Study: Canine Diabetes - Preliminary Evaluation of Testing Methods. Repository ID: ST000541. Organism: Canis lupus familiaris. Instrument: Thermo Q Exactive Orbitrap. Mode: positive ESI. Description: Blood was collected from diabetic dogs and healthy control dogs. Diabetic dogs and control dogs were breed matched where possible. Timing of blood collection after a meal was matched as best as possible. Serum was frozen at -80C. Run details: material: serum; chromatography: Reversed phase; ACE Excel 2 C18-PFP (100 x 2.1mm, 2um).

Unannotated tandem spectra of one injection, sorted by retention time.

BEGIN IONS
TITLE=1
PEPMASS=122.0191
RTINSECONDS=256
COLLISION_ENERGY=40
56.965 24
61.040 14
78.997 3
84.960 100
97.008 17
99.003 3
102.970 26
105.003 7
122.019 38
END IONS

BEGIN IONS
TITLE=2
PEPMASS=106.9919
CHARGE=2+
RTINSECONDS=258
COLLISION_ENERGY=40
56.965 12
60.958 13
60.987 3
69.929 3
78.997 5
79.054 16
88.953 25
88.990 4
93.020 3
97.008 100
111.984 3
112.323 3
125.012 10
125.962 3
END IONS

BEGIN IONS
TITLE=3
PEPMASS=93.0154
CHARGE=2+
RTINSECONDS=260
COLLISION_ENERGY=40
56.965 100
57.034 18
60.958 69
67.510 5
69.507 42
75.026 14
78.512 58
81.000 5
81.015 7
84.960 39
87.517 14
90.020 6
91.010 4
102.970 5
END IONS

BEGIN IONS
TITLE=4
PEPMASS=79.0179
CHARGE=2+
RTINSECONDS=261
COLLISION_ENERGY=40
56.965 100
58.505 6
67.510 43
76.515 45
79.018 2
85.521 5
88.023 2
END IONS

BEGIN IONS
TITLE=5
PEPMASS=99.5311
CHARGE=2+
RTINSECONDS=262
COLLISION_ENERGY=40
56.965 100
58.505 6
67.510 47
71.049 5
72.044 8
76.515 62
78.997 2
79.018 24
85.521 15
88.023 36
97.008 20
97.029 5
END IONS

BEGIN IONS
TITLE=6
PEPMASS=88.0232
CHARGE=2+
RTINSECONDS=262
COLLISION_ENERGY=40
56.965 100
58.505 6
67.510 38
70.065 2
76.515 44
77.013 3
79.018 9
85.521 9
88.023 10
END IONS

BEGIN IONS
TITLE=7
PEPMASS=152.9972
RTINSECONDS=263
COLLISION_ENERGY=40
55.935 10
71.929 3
72.937 10
78.997 9
88.953 10
90.948 4
97.008 100
106.992 4
107.000 2
125.002 39
125.961 3
135.946 5
END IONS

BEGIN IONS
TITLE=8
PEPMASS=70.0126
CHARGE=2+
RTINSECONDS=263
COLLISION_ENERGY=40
56.965 100
67.510 42
76.515 55
85.520 6
89.500 2
101.106 2
103.444 3
114.904 3
END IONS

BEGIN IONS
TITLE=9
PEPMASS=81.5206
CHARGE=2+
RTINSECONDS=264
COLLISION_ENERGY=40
53.039 5
56.965 100
60.958 20
67.510 44
69.507 9
76.515 47
78.512 9
79.054 2
85.521 7
END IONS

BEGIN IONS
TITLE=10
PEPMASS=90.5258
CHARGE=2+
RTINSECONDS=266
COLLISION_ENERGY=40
56.965 100
58.505 7
67.510 45
76.515 52
79.018 9
85.521 9
88.023 10
END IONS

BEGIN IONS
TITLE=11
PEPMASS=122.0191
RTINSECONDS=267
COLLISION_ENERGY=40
56.965 21
61.040 15
78.997 3
84.960 100
95.049 3
97.008 18
102.970 28
105.003 8
122.019 30
END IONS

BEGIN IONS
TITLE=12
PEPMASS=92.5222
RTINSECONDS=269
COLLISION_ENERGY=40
56.965 96
57.034 6
58.961 7
60.958 100
64.935 4
69.008 5
75.026 15
78.014 4
81.000 5
81.014 8
84.960 36
90.020 8
END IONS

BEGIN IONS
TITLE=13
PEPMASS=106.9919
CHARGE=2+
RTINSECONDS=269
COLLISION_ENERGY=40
53.039 3
56.965 6
60.958 6
78.997 6
79.054 16
88.953 28
88.991 3
97.008 100
123.455 3
124.015 3
124.974 3
125.012 11
147.721 3
168.135 3
END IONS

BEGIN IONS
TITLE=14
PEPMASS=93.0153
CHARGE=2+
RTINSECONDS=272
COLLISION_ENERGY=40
56.965 100
57.034 17
60.501 7
60.958 92
69.507 49
75.026 9
76.515 19
78.512 76
81.001 5
84.960 50
90.020 8
102.971 18
114.486 5
165.536 5
END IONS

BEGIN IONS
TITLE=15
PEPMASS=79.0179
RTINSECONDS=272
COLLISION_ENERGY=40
56.965 100
58.505 7
67.510 41
76.515 46
END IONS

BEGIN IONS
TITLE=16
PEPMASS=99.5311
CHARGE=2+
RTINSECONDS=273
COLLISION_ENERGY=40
56.965 100
58.505 6
67.510 39
70.013 3
71.049 4
72.045 7
76.515 55
77.013 4
78.997 4
79.018 27
85.521 13
88.023 44
97.008 17
97.029 4
END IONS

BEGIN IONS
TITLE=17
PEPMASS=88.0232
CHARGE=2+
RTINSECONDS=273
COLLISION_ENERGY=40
56.965 100
58.505 7
60.045 2
67.510 39
70.065 2
76.515 46
77.013 3
79.018 8
85.521 9
86.018 2
88.023 8
END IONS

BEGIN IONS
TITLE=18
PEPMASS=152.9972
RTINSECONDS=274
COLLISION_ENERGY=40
55.935 10
72.937 4
78.997 10
88.953 12
90.948 9
92.901 2
97.008 100
106.992 4
125.002 37
125.961 4
135.946 3
END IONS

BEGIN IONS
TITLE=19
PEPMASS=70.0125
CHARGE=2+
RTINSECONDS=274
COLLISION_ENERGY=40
56.251 2
56.965 100
58.505 3
59.349 2
61.936 2
67.510 35
72.402 2
75.617 2
76.515 54
85.521 10
86.277 3
92.083 4
93.692 3
111.222 3
END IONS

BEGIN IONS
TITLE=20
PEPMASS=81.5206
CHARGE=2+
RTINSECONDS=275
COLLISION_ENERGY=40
53.039 4
56.965 100
58.505 5
60.958 19
67.510 45
69.507 6
74.975 2
76.515 54
78.512 12
85.521 5
END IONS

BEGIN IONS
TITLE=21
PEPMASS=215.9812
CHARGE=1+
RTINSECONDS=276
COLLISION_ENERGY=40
63.804 52
84.960 56
106.184 50
150.335 49
150.822 47
188.924 100
194.743 57
END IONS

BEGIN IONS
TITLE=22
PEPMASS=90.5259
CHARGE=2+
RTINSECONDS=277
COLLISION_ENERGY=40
56.965 100
58.505 9
67.510 41
76.515 57
79.018 7
85.521 11
88.023 13
END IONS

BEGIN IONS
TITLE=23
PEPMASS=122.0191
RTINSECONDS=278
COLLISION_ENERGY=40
56.965 21
61.040 12
78.997 2
84.960 100
86.993 3
88.023 3
95.049 3
97.008 14
99.003 4
102.970 27
105.003 5
122.019 26
END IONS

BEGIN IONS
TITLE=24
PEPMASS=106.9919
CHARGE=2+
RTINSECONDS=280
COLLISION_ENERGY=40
56.965 5
60.958 14
68.952 4
71.930 5
78.997 14
79.054 24
88.953 35
97.008 100
104.991 4
115.008 4
124.973 4
125.012 7
125.962 4
126.300 4
END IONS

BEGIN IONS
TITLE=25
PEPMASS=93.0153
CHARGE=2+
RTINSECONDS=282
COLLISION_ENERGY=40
56.965 100
57.034 21
58.961 5
60.958 100
67.510 7
69.507 55
75.026 10
76.515 11
78.512 71
81.014 9
84.960 48
90.020 21
91.010 12
120.188 5
END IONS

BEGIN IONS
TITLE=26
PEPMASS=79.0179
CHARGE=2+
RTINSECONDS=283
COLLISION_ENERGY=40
56.965 100
58.505 6
67.510 34
76.515 52
85.520 9
88.023 3
END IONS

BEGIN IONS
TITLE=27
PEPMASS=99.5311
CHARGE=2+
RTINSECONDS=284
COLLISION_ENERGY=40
56.965 100
58.505 9
67.510 41
70.012 2
71.049 4
72.044 8
76.515 63
78.997 5
79.018 27
85.521 17
86.018 5
88.023 36
97.008 21
97.028 4
END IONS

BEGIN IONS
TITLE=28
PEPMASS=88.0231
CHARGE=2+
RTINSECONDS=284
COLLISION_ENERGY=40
56.965 100
58.505 5
67.510 37
76.515 42
79.018 7
85.520 8
88.023 9
END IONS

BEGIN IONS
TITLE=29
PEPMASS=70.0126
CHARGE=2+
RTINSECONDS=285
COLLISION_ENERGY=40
56.779 2
56.965 100
58.505 3
67.510 31
76.515 53
85.521 2
100.874 2
112.285 3
END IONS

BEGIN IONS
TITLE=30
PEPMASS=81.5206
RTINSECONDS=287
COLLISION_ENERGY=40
56.965 100
60.958 14
END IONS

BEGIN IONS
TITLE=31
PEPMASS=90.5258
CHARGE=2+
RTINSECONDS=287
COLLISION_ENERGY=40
56.965 100
58.505 7
67.510 42
76.515 53
79.018 9
85.521 8
88.023 12
END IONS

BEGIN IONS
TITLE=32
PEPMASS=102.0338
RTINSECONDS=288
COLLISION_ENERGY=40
55.055 3
56.965 70
60.045 5
61.040 2
71.952 3
79.018 5
84.960 100
85.028 4
88.023 6
91.011 2
97.008 2
END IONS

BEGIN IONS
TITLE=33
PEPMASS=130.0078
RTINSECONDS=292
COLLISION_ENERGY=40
55.055 3
56.965 32
78.997 3
83.049 4
84.044 3
84.960 100
85.065 4
88.953 10
97.008 35
102.970 24
107.000 4
120.023 6
120.031 3
120.981 13
END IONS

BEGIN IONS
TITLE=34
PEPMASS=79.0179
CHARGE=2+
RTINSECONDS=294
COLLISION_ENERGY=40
56.965 100
58.505 5
67.510 33
76.515 46
85.520 7
88.023 2
END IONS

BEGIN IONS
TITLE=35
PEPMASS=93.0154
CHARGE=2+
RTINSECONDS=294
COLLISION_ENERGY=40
56.965 100
57.034 10
60.958 92
67.510 6
69.507 36
75.026 18
76.515 5
78.512 53
81.015 5
83.487 4
84.960 36
91.010 6
134.959 4
147.609 4
END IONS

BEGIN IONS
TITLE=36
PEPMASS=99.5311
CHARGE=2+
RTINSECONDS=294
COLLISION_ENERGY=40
55.055 4
56.050 11
56.965 100
58.505 7
67.510 39
71.049 5
72.044 9
76.515 59
77.013 6
79.018 26
85.520 13
88.023 39
97.008 24
97.029 5
END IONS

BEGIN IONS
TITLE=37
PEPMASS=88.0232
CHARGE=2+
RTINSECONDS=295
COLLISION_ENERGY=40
56.965 100
58.505 6
67.510 40
70.065 2
74.976 3
76.515 48
79.018 8
85.520 8
88.023 8
END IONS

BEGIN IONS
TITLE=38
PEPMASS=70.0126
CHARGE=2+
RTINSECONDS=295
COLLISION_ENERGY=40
51.428 2
56.965 100
58.505 3
67.510 40
76.515 60
82.148 2
85.520 3
END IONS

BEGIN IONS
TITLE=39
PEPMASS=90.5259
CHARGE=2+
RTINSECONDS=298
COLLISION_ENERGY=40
56.965 100
58.505 7
67.510 42
74.976 2
76.515 52
79.018 7
85.521 9
88.023 11
END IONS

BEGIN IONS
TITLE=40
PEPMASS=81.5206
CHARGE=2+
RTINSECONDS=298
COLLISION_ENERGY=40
56.965 100
58.505 5
60.958 19
67.510 38
69.507 7
74.975 2
76.515 50
78.512 6
85.521 8
88.023 2
END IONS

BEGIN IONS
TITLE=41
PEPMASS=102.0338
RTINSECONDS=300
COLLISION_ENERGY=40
55.055 3
56.965 68
57.034 2
60.045 5
71.952 3
79.018 5
84.960 100
85.029 5
88.023 5
END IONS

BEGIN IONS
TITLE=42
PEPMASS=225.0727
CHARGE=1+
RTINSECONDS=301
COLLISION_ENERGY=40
51.969 37
132.959 49
135.864 37
155.975 100
166.879 44
225.074 60
END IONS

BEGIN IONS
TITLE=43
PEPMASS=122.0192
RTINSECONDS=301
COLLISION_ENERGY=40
56.965 22
61.040 15
84.960 100
85.963 4
97.008 16
102.970 27
105.003 7
122.019 26
END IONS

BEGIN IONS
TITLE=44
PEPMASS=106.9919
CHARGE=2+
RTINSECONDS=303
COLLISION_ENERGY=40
52.746 3
56.965 16
60.958 16
61.171 3
78.997 7
79.054 20
80.717 3
88.953 32
97.008 100
105.044 3
124.014 3
125.011 13
END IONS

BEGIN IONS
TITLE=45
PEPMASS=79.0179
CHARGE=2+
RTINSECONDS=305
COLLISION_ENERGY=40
56.965 100
58.505 6
67.510 34
76.515 47
85.521 7
88.023 3
END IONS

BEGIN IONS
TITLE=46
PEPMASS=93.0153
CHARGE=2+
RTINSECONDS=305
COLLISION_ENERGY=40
56.965 100
57.034 23
60.958 86
69.507 51
75.026 10
76.515 5
78.512 55
81.014 6
84.959 42
87.517 7
90.020 8
91.010 5
95.049 6
102.970 8
END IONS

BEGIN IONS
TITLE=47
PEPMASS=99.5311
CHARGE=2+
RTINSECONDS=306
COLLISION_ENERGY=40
56.050 17
56.965 100
58.505 9
67.510 46
71.049 5
72.045 10
76.515 58
77.013 6
79.018 23
85.521 16
86.018 5
88.023 40
97.008 21
97.029 5
END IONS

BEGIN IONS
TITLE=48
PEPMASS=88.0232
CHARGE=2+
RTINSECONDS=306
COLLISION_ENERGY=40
56.965 100
58.505 7
67.510 40
70.065 3
76.515 42
79.018 8
85.521 7
88.023 10
END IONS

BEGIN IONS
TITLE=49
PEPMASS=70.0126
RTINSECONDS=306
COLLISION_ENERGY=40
56.965 100
58.505 4
67.510 40
END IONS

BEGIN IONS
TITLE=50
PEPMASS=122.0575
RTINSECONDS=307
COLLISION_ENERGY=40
56.965 25
61.040 19
78.997 3
79.054 5
84.960 100
85.963 3
86.993 5
95.049 6
97.008 25
99.004 5
102.970 28
105.003 17
122.059 2
END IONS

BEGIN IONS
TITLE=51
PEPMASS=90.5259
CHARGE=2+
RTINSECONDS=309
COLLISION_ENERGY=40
56.965 100
58.505 6
67.510 42
76.515 54
79.018 9
85.521 9
88.023 12
END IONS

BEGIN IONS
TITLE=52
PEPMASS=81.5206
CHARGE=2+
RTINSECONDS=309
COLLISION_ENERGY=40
53.039 3
56.965 100
58.505 7
60.958 17
67.510 46
69.507 7
76.515 50
78.512 8
85.521 7
END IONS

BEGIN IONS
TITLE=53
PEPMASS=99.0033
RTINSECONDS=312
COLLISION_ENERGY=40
56.965 100
69.034 2
71.049 5
72.044 3
78.997 7
79.018 24
88.023 29
97.008 22
99.003 13
END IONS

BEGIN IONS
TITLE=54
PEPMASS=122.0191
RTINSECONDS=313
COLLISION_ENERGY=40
56.965 24
61.040 15
84.960 100
85.963 4
97.008 15
99.004 3
102.970 26
105.003 7
122.019 30
END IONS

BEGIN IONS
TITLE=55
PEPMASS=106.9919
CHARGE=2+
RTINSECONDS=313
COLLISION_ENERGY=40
56.965 6
60.958 13
61.017 3
71.929 4
76.435 3
78.997 12
79.054 19
88.953 28
88.990 4
97.008 100
115.249 3
125.011 12
125.961 5
183.872 3
END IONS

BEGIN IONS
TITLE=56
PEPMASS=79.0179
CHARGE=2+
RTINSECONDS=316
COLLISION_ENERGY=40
56.965 100
58.505 6
67.510 34
76.515 47
85.520 7
88.023 2
END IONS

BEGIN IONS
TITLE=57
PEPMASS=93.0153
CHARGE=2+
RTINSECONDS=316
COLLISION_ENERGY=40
56.965 100
57.034 18
60.502 8
60.958 89
69.506 35
75.026 20
76.515 8
78.512 55
81.000 6
84.960 43
90.020 25
91.010 10
100.015 5
102.970 9
END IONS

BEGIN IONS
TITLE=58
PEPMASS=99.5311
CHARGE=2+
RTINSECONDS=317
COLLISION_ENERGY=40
56.050 4
56.965 100
58.505 8
67.510 39
71.049 5
72.044 8
76.515 58
77.013 3
78.997 4
79.018 21
85.521 16
88.023 33
97.008 23
97.029 2
END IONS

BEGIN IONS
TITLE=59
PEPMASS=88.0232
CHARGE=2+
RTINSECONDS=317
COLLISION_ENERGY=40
56.965 100
58.505 6
67.510 36
70.065 2
74.975 2
76.515 44
79.018 7
85.521 8
88.023 9
END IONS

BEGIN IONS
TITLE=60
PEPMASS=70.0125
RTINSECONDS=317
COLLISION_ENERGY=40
56.965 100
63.806 2
67.510 34
END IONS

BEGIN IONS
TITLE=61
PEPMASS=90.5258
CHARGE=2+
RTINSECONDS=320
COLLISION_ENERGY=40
56.965 100
58.505 7
67.510 42
76.515 50
79.018 9
85.521 8
88.023 12
END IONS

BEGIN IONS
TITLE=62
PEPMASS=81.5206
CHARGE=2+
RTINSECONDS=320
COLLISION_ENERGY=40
53.039 2
56.965 100
58.505 3
60.958 17
67.510 41
69.506 8
76.515 46
78.512 12
85.521 8
88.023 4
END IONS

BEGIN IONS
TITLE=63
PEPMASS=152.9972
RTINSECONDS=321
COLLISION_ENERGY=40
55.935 11
56.965 3
60.987 3
72.937 11
78.997 9
79.055 2
88.953 13
90.947 4
97.008 100
106.963 2
106.992 3
107.951 2
125.002 38
135.945 4
END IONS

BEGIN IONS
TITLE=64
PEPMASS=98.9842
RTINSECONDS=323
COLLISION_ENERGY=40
56.965 100
71.049 4
72.044 4
78.997 5
79.018 20
88.023 36
97.008 29
97.028 3
98.984 71
END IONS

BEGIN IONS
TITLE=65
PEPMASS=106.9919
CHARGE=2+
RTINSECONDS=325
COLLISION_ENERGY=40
55.698 3
56.965 5
60.958 12
66.671 3
76.243 3
78.106 3
78.997 5
79.054 16
88.953 25
88.990 6
97.008 100
125.011 13
125.961 3
157.952 3
END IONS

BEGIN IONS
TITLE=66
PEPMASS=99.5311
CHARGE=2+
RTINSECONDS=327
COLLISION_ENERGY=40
56.050 4
56.965 100
58.505 6
67.510 50
71.049 5
72.044 7
76.515 65
77.013 4
79.018 25
85.521 15
88.023 40
97.008 19
97.029 5
END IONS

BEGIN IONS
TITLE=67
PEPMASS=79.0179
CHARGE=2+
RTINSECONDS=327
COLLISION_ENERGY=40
56.965 100
58.505 6
67.510 42
74.975 2
76.515 44
79.018 2
85.520 6
END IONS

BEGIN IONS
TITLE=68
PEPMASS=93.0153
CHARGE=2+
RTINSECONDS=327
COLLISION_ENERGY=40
56.965 100
57.034 15
60.958 91
68.708 4
69.507 43
75.026 15
76.515 6
78.512 48
82.005 4
84.960 51
87.517 6
90.020 6
91.010 4
102.970 8
END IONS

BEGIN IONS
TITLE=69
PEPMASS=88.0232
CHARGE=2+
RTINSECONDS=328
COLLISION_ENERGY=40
56.965 100
58.505 4
67.510 35
70.065 2
74.976 2
76.515 50
77.013 2
79.018 7
85.521 10
86.018 2
88.023 8
END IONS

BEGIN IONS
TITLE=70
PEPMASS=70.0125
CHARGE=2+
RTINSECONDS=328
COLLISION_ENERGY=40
50.142 2
52.117 3
56.965 100
57.549 2
67.510 36
76.515 48
107.153 3
122.534 3
127.531 3
134.495 3
END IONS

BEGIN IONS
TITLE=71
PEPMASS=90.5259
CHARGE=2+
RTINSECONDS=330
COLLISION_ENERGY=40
56.965 100
58.505 7
67.510 40
76.515 58
79.018 8
85.520 8
88.023 10
END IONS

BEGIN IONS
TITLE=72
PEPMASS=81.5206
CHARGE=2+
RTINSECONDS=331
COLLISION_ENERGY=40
53.039 4
56.965 100
58.505 5
60.958 15
67.510 43
69.507 6
76.515 48
78.512 7
85.521 7
END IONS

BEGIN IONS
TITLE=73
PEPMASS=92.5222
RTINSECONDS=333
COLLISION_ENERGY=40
56.965 78
57.034 6
58.961 6
60.958 100
67.048 3
75.026 4
81.000 3
81.013 3
84.960 32
90.019 13
END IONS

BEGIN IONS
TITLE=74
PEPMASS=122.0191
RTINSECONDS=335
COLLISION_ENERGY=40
56.965 32
61.040 18
78.997 5
79.018 9
84.960 100
85.963 2
88.023 12
95.049 2
97.008 27
99.003 2
102.970 26
105.003 7
122.019 57
END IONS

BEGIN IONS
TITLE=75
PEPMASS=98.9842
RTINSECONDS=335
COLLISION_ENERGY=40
56.965 100
71.049 5
72.044 3
77.013 3
78.997 4
79.018 25
88.023 29
97.008 18
98.984 64
END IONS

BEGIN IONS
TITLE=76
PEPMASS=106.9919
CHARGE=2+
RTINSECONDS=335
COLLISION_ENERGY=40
56.965 9
60.958 6
65.006 8
68.871 4
77.085 3
78.997 9
79.055 20
86.321 4
88.953 24
94.391 4
96.020 5
97.008 100
125.012 9
125.961 7
END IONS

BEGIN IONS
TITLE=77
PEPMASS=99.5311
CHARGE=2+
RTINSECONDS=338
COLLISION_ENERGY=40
56.965 100
58.505 10
67.510 47
71.049 2
72.044 5
76.515 67
77.013 6
78.997 2
79.018 26
85.521 15
86.018 6
88.023 42
97.008 10
97.029 6
END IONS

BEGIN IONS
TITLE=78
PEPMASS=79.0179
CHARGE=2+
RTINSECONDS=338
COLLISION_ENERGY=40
56.965 100
58.505 6
67.510 42
76.515 43
79.018 2
85.521 5
88.023 2
END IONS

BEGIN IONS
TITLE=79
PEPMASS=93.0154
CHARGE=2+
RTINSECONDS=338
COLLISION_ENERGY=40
56.965 79
57.034 13
60.958 100
69.507 52
71.029 5
76.515 6
78.512 60
80.865 4
81.015 5
84.960 34
87.517 4
91.011 5
102.971 5
120.981 4
END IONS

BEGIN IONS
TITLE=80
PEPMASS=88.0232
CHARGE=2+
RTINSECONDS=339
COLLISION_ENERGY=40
56.965 100
58.505 4
67.510 36
70.065 3
74.976 2
76.515 50
77.013 3
79.018 7
85.520 9
86.018 3
88.023 11
END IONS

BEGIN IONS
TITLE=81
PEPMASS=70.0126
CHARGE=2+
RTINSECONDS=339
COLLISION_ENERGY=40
56.965 100
58.505 4
67.510 37
76.515 49
77.017 3
85.521 2
END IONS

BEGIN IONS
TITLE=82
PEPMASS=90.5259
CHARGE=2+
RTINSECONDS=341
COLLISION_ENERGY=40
56.965 100
58.505 8
67.510 47
76.515 47
79.018 10
85.520 6
88.023 10
END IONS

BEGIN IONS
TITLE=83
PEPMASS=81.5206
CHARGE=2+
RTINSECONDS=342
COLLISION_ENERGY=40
56.965 100
58.505 6
59.521 3
60.958 8
67.510 37
68.527 3
69.507 3
71.029 7
74.975 2
76.515 49
78.512 5
85.521 8
88.023 3
END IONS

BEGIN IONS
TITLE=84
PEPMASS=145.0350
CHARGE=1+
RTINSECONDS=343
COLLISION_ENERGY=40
56.965 16
84.960 100
85.028 3
85.963 3
97.008 7
99.044 3
102.970 28
116.966 5
120.981 14
121.966 3
122.019 27
128.019 3
138.992 3
END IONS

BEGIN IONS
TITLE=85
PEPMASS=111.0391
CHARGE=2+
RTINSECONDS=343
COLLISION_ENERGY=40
55.055 10
56.965 100
58.505 5
67.510 55
76.515 50
77.013 10
79.018 66
85.520 9
87.004 18
88.023 70
97.010 12
97.028 3
115.964 3
131.974 3
END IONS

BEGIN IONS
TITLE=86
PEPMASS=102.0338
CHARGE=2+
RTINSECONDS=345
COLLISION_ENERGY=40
55.055 7
56.965 100
58.505 5
59.061 3
60.045 5
67.510 37
76.515 50
79.018 26
84.960 26
85.028 3
85.521 7
88.023 33
97.028 3
120.981 3
END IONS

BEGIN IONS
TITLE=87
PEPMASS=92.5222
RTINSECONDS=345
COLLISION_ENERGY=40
56.965 35
57.034 8
58.961 10
59.961 2
60.958 100
71.029 4
72.028 3
80.034 4
81.014 3
84.960 18
90.020 5
END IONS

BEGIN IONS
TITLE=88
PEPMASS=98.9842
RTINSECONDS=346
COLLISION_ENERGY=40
56.965 100
71.049 4
72.937 4
77.013 2
79.018 23
87.004 14
88.023 30
96.010 2
97.008 8
97.028 4
98.984 55
END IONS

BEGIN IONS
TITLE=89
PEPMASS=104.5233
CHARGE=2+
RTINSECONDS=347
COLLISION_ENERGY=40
56.965 100
58.065 57
60.081 40
60.958 51
61.040 12
67.510 31
69.506 17
76.515 49
78.512 16
84.960 66
88.023 16
90.020 31
91.010 16
123.014 30
END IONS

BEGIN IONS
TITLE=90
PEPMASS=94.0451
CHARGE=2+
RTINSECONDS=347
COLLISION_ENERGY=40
56.965 19
59.522 27
64.955 12
68.526 7
71.029 100
71.505 3
71.529 23
72.028 3
80.034 48
80.510 4
84.960 7
91.010 4
100.024 3
118.035 3
END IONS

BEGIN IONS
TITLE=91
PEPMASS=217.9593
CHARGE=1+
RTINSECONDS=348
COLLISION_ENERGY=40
61.006 15
66.979 13
92.011 14
121.040 14
185.102 13
187.142 14
194.944 100
END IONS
